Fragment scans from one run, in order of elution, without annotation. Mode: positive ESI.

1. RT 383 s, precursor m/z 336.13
93.0103;95,
117.0910;6,
151.0523;100,
169.0628;8,
185.0132;3,
209.0942;11,
273.1480;2,
301.1424;3,
318.1374;2,
318.1735;3,
319.1074;26,
319.1531;4

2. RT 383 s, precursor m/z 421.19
81.0702;39,
105.0702;38,
107.0854;37,
109.0647;38,
119.0859;63,
133.1012;40,
135.0807;39,
157.1012;44,
269.1533;37,
297.1476;60,
311.1638;51,
329.1747;42,
339.1593;44,
343.1529;43,
357.1697;100,
359.1835;41,
375.1813;51,
385.1599;67,
385.2024;44,
389.1580;39,
403.1720;93,
403.2141;46

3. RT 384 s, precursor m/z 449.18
93.0700;56,
95.0857;73,
105.0697;56,
107.0857;100,
109.0649;73,
119.0856;79,
121.1014;54,
123.0805;66,
131.0856;58,
133.1013;58,
135.0803;60,
171.1168;53,
199.1114;53,
225.1277;60,
343.1897;61,
367.1903;74,
385.1635;55,
387.1785;63,
413.1577;68,
417.1519;60,
431.1655;89,
431.2162;94

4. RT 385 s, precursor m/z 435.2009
93.0700;11,
95.0854;13,
109.0650;16,
119.0856;15,
121.0649;12,
123.0805;15,
157.1017;12,
159.1167;14,
171.1171;12,
185.0964;11,
196.1331;16,
203.1074;11,
225.1278;11,
255.1374;12,
325.1427;12,
353.1747;18,
371.1859;18,
381.1702;13,
389.1985;12,
399.1800;15,
417.1910;29,
435.2043;100

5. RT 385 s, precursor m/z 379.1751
107.0857;6,
159.1171;6,
171.1169;6,
173.0963;6,
213.1284;7,
227.1438;6,
241.1225;6,
255.1374;10,
269.1539;9,
273.1484;7,
283.1325;8,
287.1642;8,
297.1483;9,
301.1430;10,
315.1584;19,
319.1543;7,
333.1698;13,
343.1540;11,
347.1480;8,
361.1651;21,
361.2072;6,
379.1734;100

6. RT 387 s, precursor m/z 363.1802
81.0703;8,
107.0857;8,
119.0857;8,
121.1012;11,
133.1011;8,
157.1018;9,
159.1171;8,
171.1173;10,
197.1323;9,
211.1488;8,
239.1434;10,
257.1542;14,
271.1335;8,
271.1696;12,
281.1538;11,
285.1486;14,
299.1640;22,
317.1750;18,
327.1585;12,
345.1324;15,
345.1706;31,
363.1793;100

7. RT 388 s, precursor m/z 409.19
81.0699;47,
95.0492;55,
107.0854;55,
119.0853;50,
138.0914;73,
153.1019;45,
171.1151;53,
197.1322;49,
211.1116;50,
217.1216;47,
225.1273;49,
257.1528;51,
285.1472;68,
299.1629;64,
313.1412;60,
327.1576;64,
345.1693;96,
373.1626;96,
377.1606;63,
391.1337;51,
391.1722;100,
391.2119;54

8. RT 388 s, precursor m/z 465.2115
83.0495;26,
95.0494;31,
97.0647;26,
107.0856;32,
109.0651;33,
119.0856;31,
123.0806;35,
135.0805;25,
137.0967;15,
145.1014;32,
147.0806;25,
161.0968;24,
173.0965;17,
297.1452;15,
327.1591;16,
341.1748;15,
369.1674;23,
383.1462;16,
429.1903;33,
447.2021;38,
447.3454;25,
465.2157;100

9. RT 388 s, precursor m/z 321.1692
107.0855;10,
119.0857;8,
121.1012;9,
133.1013;11,
145.1017;10,
159.1172;12,
171.1170;13,
173.1330;11,
187.1118;9,
201.1268;10,
215.1081;9,
215.1439;13,
229.1226;10,
243.1388;12,
257.1528;18,
261.1489;11,
275.1272;12,
275.1640;15,
285.1488;14,
303.1219;9,
303.1587;35,
321.1682;100

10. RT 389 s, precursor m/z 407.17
95.0492;8,
107.0854;11,
157.1010;8,
197.1330;8,
215.1065;8,
255.1378;10,
283.1326;8,
297.1479;9,
301.1432;9,
315.1586;10,
325.1433;9,
325.1796;12,
343.1557;14,
343.1880;13,
345.1680;9,
361.1643;12,
371.1428;10,
371.1891;13,
375.1432;8,
389.1523;15,
389.2021;17,
407.1664;100

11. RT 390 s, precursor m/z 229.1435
81.0701;9,
83.0858;7,
85.0650;4,
91.0543;4,
93.0698;6,
95.0857;11,
103.0391;4,
107.0854;3,
109.0647;4,
109.1014;100,
111.0807;7,
119.0857;16,
133.1012;5,
137.0964;14,
155.1067;15,
165.0911;10,
169.0858;5,
169.1010;3,
173.1177;32,
179.1063;4,
229.1433;49

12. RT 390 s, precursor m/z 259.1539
79.0546;7,
81.0701;7,
83.0858;14,
93.0700;7,
97.1013;66,
107.0857;30,
109.1009;5,
111.0801;3,
125.0962;100,
135.0805;19,
143.0854;4,
153.0914;16,
157.1015;7,
157.1221;6,
171.1012;13,
171.1167;5,
185.1324;4,
189.1123;43,
199.1110;4,
203.1278;43,
213.1268;3,
259.1533;46

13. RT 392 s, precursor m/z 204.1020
148.1122;10,
161.0837;20,
187.0993;4,
189.0785;100,
204.1021;90

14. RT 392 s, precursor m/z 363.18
119.0859;10,
145.1012;9,
159.1171;8,
183.1169;8,
197.1331;11,
225.1275;8,
243.1389;9,
253.1582;8,
257.1180;9,
257.1533;9,
271.1332;9,
271.1692;15,
281.1535;10,
285.1486;12,
299.1273;8,
299.1639;23,
317.1390;8,
317.1747;15,
327.1589;14,
345.1321;10,
345.1696;31,
363.1790;100

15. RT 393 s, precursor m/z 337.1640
107.0855;17,
145.1013;17,
161.0962;11,
171.0804;18,
173.0961;14,
173.1329;12,
185.1325;13,
187.1117;11,
213.1283;14,
227.1427;13,
231.1383;20,
241.1234;13,
245.1536;20,
255.1383;12,
259.1332;13,
273.1483;31,
277.1431;11,
291.1577;22,
301.1425;23,
319.1532;39,
319.1904;13,
337.1625;100

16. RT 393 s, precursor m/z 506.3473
81.0701;3,
91.0545;3,
93.0700;12,
95.0856;4,
105.0700;11,
107.0856;12,
119.0855;23,
121.1012;100,
123.0809;3,
133.1012;12,
135.1168;26,
161.1326;23,
310.2007;20,
488.3376;36,
506.3488;36

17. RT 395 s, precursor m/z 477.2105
81.0699;79,
95.0493;74,
95.0855;40,
109.0646;80,
119.0854;94,
121.0648;36,
121.1012;81,
133.1011;98,
135.0804;44,
147.0807;44,
157.1012;78,
159.0799;75,
159.1169;36,
161.0960;38,
175.1117;42,
177.0901;37,
189.0908;37,
197.0967;37,
223.1126;36,
413.1964;41,
447.3473;78,
459.1981;100

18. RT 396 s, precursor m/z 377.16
93.0699;8,
105.0697;9,
107.0855;11,
119.0855;8,
133.1013;10,
135.0801;9,
147.1167;8,
157.1011;11,
159.1169;7,
165.1275;11,
243.1378;9,
267.1379;10,
281.1524;9,
285.1476;9,
299.1272;7,
313.1425;15,
313.1792;11,
331.1539;13,
341.1751;15,
359.1477;19,
359.1858;19,
377.1566;100

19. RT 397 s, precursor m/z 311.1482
83.0493;18,
97.0650;14,
107.0857;12,
109.0648;18,
119.0856;11,
133.1013;14,
159.1174;13,
173.0961;11,
187.1119;27,
191.1068;18,
205.1225;51,
215.1069;26,
219.1378;14,
233.1174;95,
247.1330;19,
251.1264;17,
261.1116;13,
265.1432;100,
275.1267;11,
279.1212;11,
293.1374;19,
311.1472;63

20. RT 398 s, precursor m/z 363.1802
107.0855;10,
157.1012;12,
159.1170;10,
161.0960;10,
171.1172;11,
183.1165;10,
199.1115;10,
211.1486;11,
225.1275;12,
239.1422;11,
253.1581;11,
257.1529;12,
271.1324;11,
271.1689;11,
281.1529;13,
285.1485;12,
299.1636;25,
303.1565;13,
317.1751;19,
327.1593;19,
345.1699;31,
363.1788;100

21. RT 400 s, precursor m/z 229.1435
81.0701;7,
83.0857;5,
85.0649;3,
91.0543;4,
93.0700;3,
95.0856;6,
103.0390;4,
109.1013;100,
111.0804;5,
119.0856;9,
137.0961;6,
155.1068;13,
173.1174;31,
229.1435;48

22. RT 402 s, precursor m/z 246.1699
91.0543;6,
93.0697;3,
95.0854;5,
109.1013;34,
111.1169;3,
119.0855;7,
136.1119;4,
137.0959;9,
154.1228;100,
155.1068;2,
172.1331;9,
173.1173;4,
197.1169;3,
228.1596;29,
229.1437;16,
246.1697;48

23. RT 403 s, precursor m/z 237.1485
93.0700;4,
99.0442;3,
107.0858;3,
109.0648;4,
119.0854;3,
121.0648;4,
131.0855;4,
133.1012;3,
135.0804;4,
135.1170;3,
137.0600;4,
139.0754;4,
145.1014;3,
159.1170;23,
163.0755;8,
173.1328;4,
177.1273;7,
181.0860;13,
191.1431;3,
201.1274;3,
219.1382;10,
237.1487;100

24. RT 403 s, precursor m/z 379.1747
81.0700;7,
105.0699;7,
119.0853;7,
121.1011;7,
133.1015;6,
143.0853;7,
147.1167;6,
157.1012;8,
171.1163;7,
227.1439;7,
241.1230;7,
255.1393;8,
269.1539;7,
273.1478;7,
287.1634;6,
297.1481;9,
315.1587;15,
333.1693;10,
343.1544;11,
361.1645;19,
361.2019;7,
379.1730;100

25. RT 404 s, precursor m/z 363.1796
93.0699;6,
109.0650;6,
121.1012;6,
133.1013;6,
157.1015;6,
159.1171;6,
171.1172;6,
239.1430;6,
243.1382;6,
257.1528;7,
267.1379;5,
271.1685;7,
281.1535;7,
285.1482;7,
299.1636;14,
303.1578;6,
317.1746;11,
327.1586;9,
331.1521;6,
345.1692;18,
345.2061;6,
363.1785;100

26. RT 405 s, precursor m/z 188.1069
145.0887;22,
173.0837;100,
188.1070;57

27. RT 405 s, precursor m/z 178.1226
91.0543;5,
95.0490;2,
100.0758;2,
105.0336;78,
119.0492;16,
178.1227;100

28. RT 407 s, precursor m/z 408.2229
83.0493;3,
101.0597;10,
111.0441;27,
129.0546;12,
147.0652;3,
169.0861;6,
187.0965;100,
227.1275;2,
245.1381;25,
373.1868;25

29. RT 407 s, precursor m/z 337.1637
95.0857;12,
105.0701;11,
107.0857;12,
119.0857;13,
145.1014;13,
157.1018;12,
159.1168;14,
171.1170;17,
185.1318;12,
195.1378;13,
227.1434;11,
231.1383;14,
245.1539;16,
255.1376;11,
259.1323;13,
273.1482;24,
287.1640;16,
291.1586;20,
301.1426;15,
319.1532;31,
319.1902;16,
337.1620;100

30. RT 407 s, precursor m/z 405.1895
81.0701;37,
95.0857;46,
119.0857;51,
133.1013;40,
157.1011;45,
159.1171;50,
171.1170;44,
187.1113;40,
255.1382;49,
297.1477;46,
297.1842;48,
301.1433;38,
315.1590;48,
325.1786;57,
343.1537;41,
343.1901;65,
361.1639;42,
371.1459;44,
371.1861;74,
375.1419;46,
389.1523;100,
389.2002;78

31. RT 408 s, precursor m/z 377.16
93.0699;12,
105.0699;10,
107.0854;10,
119.0852;10,
133.1010;12,
145.1013;12,
147.1165;9,
157.1015;10,
159.1166;10,
171.1168;10,
285.1482;11,
313.1425;15,
313.1793;12,
315.1561;10,
317.1744;13,
331.1580;13,
331.1908;14,
341.1750;16,
345.1306;10,
359.1456;23,
359.1871;27,
377.1563;100

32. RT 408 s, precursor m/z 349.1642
107.0854;9,
119.0854;9,
133.1012;8,
157.1016;10,
161.0960;9,
171.1169;9,
175.1115;8,
177.0912;8,
203.1065;10,
225.1276;8,
243.1375;12,
257.1530;13,
271.1688;8,
285.1481;19,
285.1841;11,
303.1581;18,
313.1425;11,
313.1794;13,
317.1379;9,
331.1533;21,
331.1894;21,
349.1623;100

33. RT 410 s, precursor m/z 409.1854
81.0702;19,
93.0700;22,
119.0860;19,
121.1015;20,
145.1013;21,
147.1172;20,
149.0961;18,
157.1013;19,
159.1174;18,
171.1169;18,
173.0961;21,
271.1320;21,
285.1485;19,
299.1638;25,
327.1592;30,
331.1539;23,
345.1700;28,
363.1799;21,
373.1637;32,
377.1587;20,
391.1710;48,
409.1806;100

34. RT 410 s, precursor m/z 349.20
81.0702;19,
93.0699;19,
107.0854;12,
109.1011;10,
119.0855;11,
121.1014;12,
157.1018;12,
171.1164;11,
173.1324;11,
177.0913;15,
229.1233;10,
243.1377;12,
257.1526;14,
271.1682;11,
285.1482;20,
285.1848;14,
303.1588;17,
313.1429;13,
313.1796;19,
331.1535;25,
331.1904;33,
349.1999;100

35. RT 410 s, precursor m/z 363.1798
81.0700;8,
107.0856;10,
109.0649;8,
119.0856;8,
143.0856;8,
145.1013;10,
157.1011;8,
159.0808;8,
171.1168;9,
213.1275;7,
253.1577;8,
257.1536;10,
271.1695;14,
281.1532;9,
285.1483;16,
299.1638;22,
303.1588;13,
317.1742;17,
327.1588;14,
345.1692;43,
345.2074;12,
363.1785;100

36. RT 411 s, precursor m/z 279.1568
93.0699;13,
99.0442;16,
105.0700;10,
109.0650;11,
109.1014;16,
119.0855;17,
131.0857;10,
133.1012;12,
145.1012;14,
149.0235;12,
157.0498;20,
159.0542;23,
159.1171;14,
173.0963;9,
173.1326;10,
215.1439;11,
219.1375;10,
233.1538;16,
238.1783;12,
261.1123;11,
261.1472;23,
279.1568;100

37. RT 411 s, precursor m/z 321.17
107.0858;12,
109.0648;11,
119.0855;12,
133.1011;14,
145.1013;11,
157.1016;12,
159.1171;12,
171.1172;13,
173.0963;10,
173.1323;11,
187.1117;10,
201.1276;9,
215.1423;12,
243.1373;11,
257.1533;20,
261.1470;11,
275.1640;16,
285.1482;14,
285.1835;10,
303.1212;10,
303.1584;35,
321.1678;100

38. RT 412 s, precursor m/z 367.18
81.0700;35,
99.0806;50,
107.0857;38,
109.0649;45,
119.0855;37,
123.0804;37,
133.1010;33,
161.0961;35,
185.1326;34,
243.1370;46,
257.1531;45,
271.1317;41,
275.1637;36,
285.1478;51,
289.1431;49,
303.1582;66,
317.1377;36,
321.1685;36,
331.1533;57,
331.1896;48,
349.1637;100,
349.2015;46

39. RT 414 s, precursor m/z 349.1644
107.0856;10,
133.1011;10,
145.1013;10,
157.1012;10,
159.1173;10,
183.1173;11,
185.1328;13,
197.1321;9,
201.1273;9,
225.1286;12,
239.1439;10,
243.1387;11,
257.1539;13,
285.1480;19,
285.1845;14,
289.1430;9,
303.1586;22,
313.1426;14,
313.1795;15,
331.1532;31,
331.1894;18,
349.1621;100

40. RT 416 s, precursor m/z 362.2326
91.0542;20,
93.0699;46,
95.0855;20,
105.0701;10,
107.0855;24,
119.0858;15,
121.0649;19,
121.1012;25,
133.1011;10,
136.1122;40,
147.0804;16,
149.0962;15,
161.0959;21,
162.1277;9,
174.1276;22,
178.1221;42,
206.1543;23,
330.1710;10,
344.1540;21,
344.2209;31,
345.1700;17,
362.2363;100

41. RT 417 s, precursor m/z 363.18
93.0698;8,
95.0855;8,
107.0855;8,
119.0853;12,
121.1014;8,
135.0802;8,
145.1013;8,
183.1166;8,
229.1224;8,
239.1424;11,
243.1374;9,
257.1537;14,
271.1699;11,
281.1535;8,
285.1484;11,
299.1639;23,
303.1580;9,
317.1741;13,
327.1586;17,
345.1692;36,
345.2066;8,
363.1782;100

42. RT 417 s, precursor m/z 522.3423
81.0700;4,
91.0542;2,
93.0700;3,
95.0490;1,
107.0854;2,
109.0650;2,
110.0965;43,
119.0859;1,
123.0807;1,
135.0806;1,
145.1010;1,
150.1283;1,
161.0959;1,
229.1219;1,
416.3167;8,
434.3269;14,
486.3193;4,
504.3321;18,
522.3431;100

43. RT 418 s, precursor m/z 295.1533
97.0285;25,
105.0700;20,
111.0442;39,
119.0859;27,
121.1012;71,
129.0545;21,
145.1012;22,
161.1327;34,
163.1120;21,
173.0963;31,
175.1122;33,
185.1324;20,
189.1275;36,
191.1068;46,
207.1378;29,
213.1282;30,
217.1223;27,
231.1381;90,
249.1487;28,
259.1328;62,
277.1437;74,
295.1522;100

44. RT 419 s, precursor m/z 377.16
83.0493;12,
93.0700;10,
107.0855;11,
111.0440;12,
119.0855;12,
145.1013;9,
155.0706;15,
159.1171;10,
171.1170;11,
173.0808;17,
187.0966;20,
285.1479;11,
313.1423;11,
313.1794;16,
317.1743;10,
331.1537;9,
331.1903;12,
341.1742;15,
345.1678;15,
359.1447;23,
359.1877;23,
377.1566;100

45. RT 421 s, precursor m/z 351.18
107.0856;15,
109.1012;14,
119.0855;16,
121.1016;15,
123.0801;14,
133.1012;14,
145.1010;16,
159.1172;16,
171.1166;17,
185.1329;14,
213.1272;16,
245.1544;15,
259.1349;14,
259.1681;16,
269.1535;18,
273.1487;20,
287.1637;25,
305.1738;18,
315.1583;19,
333.1691;43,
333.2062;14,
351.1783;100

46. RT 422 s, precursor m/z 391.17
95.0494;3,
95.0856;3,
105.0700;3,
107.0856;3,
121.1011;3,
131.0855;4,
133.1013;4,
149.0235;44,
149.0964;3,
167.0342;5,
177.0886;100,
197.1324;4,
207.0991;67,
239.1439;4,
283.1509;23,
299.1651;4,
327.1589;4,
345.1703;4,
355.1912;4,
373.1599;10,
373.2064;7,
391.1720;42

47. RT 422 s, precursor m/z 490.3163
81.0336;2,
81.0701;4,
91.0541;2,
93.0701;5,
95.0491;2,
95.0854;2,
105.0700;3,
109.0650;3,
110.0965;83,
119.0856;3,
121.1012;6,
122.1044;3,
133.1012;2,
135.1166;2,
416.3171;9,
454.2948;2,
472.3062;36,
490.3159;100

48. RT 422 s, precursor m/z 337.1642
81.0700;17,
95.0858;17,
107.0855;24,
109.1013;23,
119.0855;22,
133.1012;22,
145.1015;19,
159.1167;18,
171.1164;21,
173.1329;22,
213.1282;23,
231.1387;29,
245.1539;23,
255.1382;15,
259.1331;85,
273.1485;38,
291.1587;22,
301.1426;37,
305.1367;16,
319.1537;67,
319.1899;24,
337.1623;100

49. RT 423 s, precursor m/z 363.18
95.0857;7,
105.0701;7,
107.0858;12,
121.1012;7,
145.1012;9,
147.0802;7,
149.0236;8,
157.1013;8,
159.1168;8,
163.1121;7,
239.1434;8,
257.1541;9,
271.1690;12,
281.1530;10,
285.1483;9,
299.1638;22,
301.1795;8,
317.1750;18,
327.1588;12,
345.1700;36,
345.2072;8,
363.1786;100

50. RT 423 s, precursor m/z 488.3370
79.0544;3,
81.0702;4,
91.0544;5,
93.0700;20,
95.0857;4,
105.0700;14,
107.0856;24,
114.0914;7,
119.0856;29,
121.1012;100,
123.0804;2,
133.1012;16,
135.1169;33,
159.1168;2,
161.1326;26,
179.1431;3,
264.1958;7,
308.1844;4,
310.2011;12,
444.3104;5,
447.3458;4,
488.3374;81

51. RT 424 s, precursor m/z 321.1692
93.0699;12,
95.0854;12,
107.0855;16,
119.0854;16,
145.1013;19,
157.1013;12,
159.1172;15,
171.1172;12,
173.1329;13,
187.1481;11,
197.1330;13,
201.1278;13,
215.1430;15,
229.1582;12,
243.1374;14,
257.1528;19,
275.1639;19,
285.1481;19,
285.1842;15,
303.1585;33,
303.1944;12,
321.1678;100

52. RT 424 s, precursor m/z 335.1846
93.0699;10,
107.0854;14,
119.0855;14,
121.1013;10,
133.1011;10,
157.1012;10,
159.1170;10,
171.1170;11,
173.1326;11,
187.1116;10,
197.1323;13,
229.1225;10,
243.1375;13,
257.1540;11,
271.1336;11,
271.1689;21,
289.1427;13,
289.1792;17,
299.1635;18,
317.1374;16,
317.1743;32,
335.1836;100

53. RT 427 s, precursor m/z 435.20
95.0856;6,
107.0852;7,
109.0648;11,
109.1011;11,
119.0857;6,
121.1007;10,
131.0854;6,
133.1010;11,
135.0804;14,
157.1016;9,
159.1167;6,
161.0968;10,
171.1163;6,
297.1488;10,
325.1806;10,
353.1750;14,
371.1866;13,
375.1789;11,
399.1788;10,
417.1856;18,
417.2347;10,
435.1950;100

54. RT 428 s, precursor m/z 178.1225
88.0215;1,
91.0542;12,
119.0492;44,
178.1226;100

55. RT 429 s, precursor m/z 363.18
81.0701;9,
105.0699;8,
107.0858;10,
119.0854;7,
123.0804;7,
145.1014;7,
157.1012;8,
161.0964;7,
171.1171;9,
253.1582;8,
257.1541;10,
271.1689;14,
281.1549;10,
285.1481;7,
299.1634;18,
301.1780;8,
303.1577;8,
317.1744;18,
327.1584;13,
345.1694;28,
345.2068;12,
363.1782;100

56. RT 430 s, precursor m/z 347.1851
95.0856;10,
107.0855;8,
109.0648;6,
121.1009;6,
131.0854;7,
135.0806;6,
145.1014;8,
157.1016;7,
185.1328;7,
199.1119;6,
199.1480;6,
203.1067;6,
255.1381;8,
269.1556;10,
283.1687;15,
301.1433;7,
301.1798;12,
311.1639;8,
315.1938;7,
329.1359;8,
329.1743;22,
347.1838;100

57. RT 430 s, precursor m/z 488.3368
79.0545;4,
81.0700;3,
91.0543;5,
93.0700;15,
95.0855;3,
105.0700;20,
107.0856;17,
111.0805;3,
119.0856;40,
121.1012;100,
123.0805;3,
133.1012;17,
135.1168;31,
159.1172;3,
161.1326;44,
264.1949;4,
308.1836;3,
310.2008;15,
444.3093;4,
447.3475;2,
470.3268;9,
488.3374;90

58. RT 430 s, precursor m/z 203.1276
79.0545;7,
81.0701;5,
83.0857;19,
93.0700;6,
97.1013;77,
107.0856;29,
109.1012;2,
111.0805;2,
117.0698;3,
125.0962;100,
130.0463;4,
135.0804;20,
139.0516;6,
148.0569;5,
153.0911;16,
157.1015;3,
157.1223;6,
171.1012;4,
175.1116;2,
189.1125;3,
203.1274;31

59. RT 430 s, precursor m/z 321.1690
93.0700;11,
107.0855;14,
119.0856;12,
121.1011;11,
133.1013;16,
135.0804;11,
145.1011;11,
157.1012;15,
159.1170;13,
171.1167;10,
187.1114;10,
211.1486;10,
229.1591;15,
243.1381;13,
257.1540;26,
261.1486;11,
275.1643;18,
285.1481;15,
285.1846;13,
303.1583;34,
303.1944;14,
321.1679;100

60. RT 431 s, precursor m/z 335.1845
81.0702;11,
95.0856;10,
107.0858;12,
109.0648;11,
121.1013;14,
133.1013;12,
135.0806;11,
157.1015;12,
159.1175;12,
171.1171;14,
187.1115;12,
197.1325;10,
201.1271;11,
243.1374;13,
257.1536;14,
271.1692;22,
275.1637;11,
289.1790;15,
299.1638;15,
317.1374;15,
317.1743;32,
335.1833;100

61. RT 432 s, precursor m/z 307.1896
107.0856;4,
109.0648;8,
119.0858;5,
121.1012;5,
123.0804;12,
133.1013;5,
145.1013;7,
151.0755;100,
171.1168;5,
187.1118;5,
189.1273;27,
191.1069;5,
207.1381;43,
213.1272;4,
231.1379;4,
233.1174;6,
247.1691;4,
249.1485;4,
271.1693;6,
289.1436;5,
289.1796;19,
307.1895;33

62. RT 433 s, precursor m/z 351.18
93.0700;16,
101.0598;50,
107.0856;14,
109.1012;14,
121.1012;20,
135.0803;16,
145.1012;16,
157.1012;14,
159.1169;15,
171.1169;16,
173.1326;15,
199.1117;14,
245.1532;17,
259.1694;17,
273.1483;18,
287.1640;39,
305.1734;23,
315.1582;26,
315.1949;14,
333.1691;40,
333.2054;14,
351.1779;100

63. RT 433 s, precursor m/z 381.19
93.0701;31,
95.0856;31,
107.0856;35,
119.0856;34,
121.1010;40,
135.0805;36,
147.1165;37,
157.1011;30,
159.1171;34,
171.1167;30,
173.0958;33,
201.1275;31,
243.1379;30,
257.1541;39,
271.1691;34,
285.1485;41,
299.1638;49,
303.1597;43,
317.1746;44,
345.1691;47,
363.1792;54,
381.1870;100

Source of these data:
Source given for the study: environmental samples
Mass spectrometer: Q Exactive
Study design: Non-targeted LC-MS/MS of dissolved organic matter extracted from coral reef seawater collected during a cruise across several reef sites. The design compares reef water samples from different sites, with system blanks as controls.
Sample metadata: extract: PPL solid phase extraction; material: coral reef seawater dissolved organic matter; setting: coral reef
Data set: Coral Reef DOM - HRAMP
Keywords: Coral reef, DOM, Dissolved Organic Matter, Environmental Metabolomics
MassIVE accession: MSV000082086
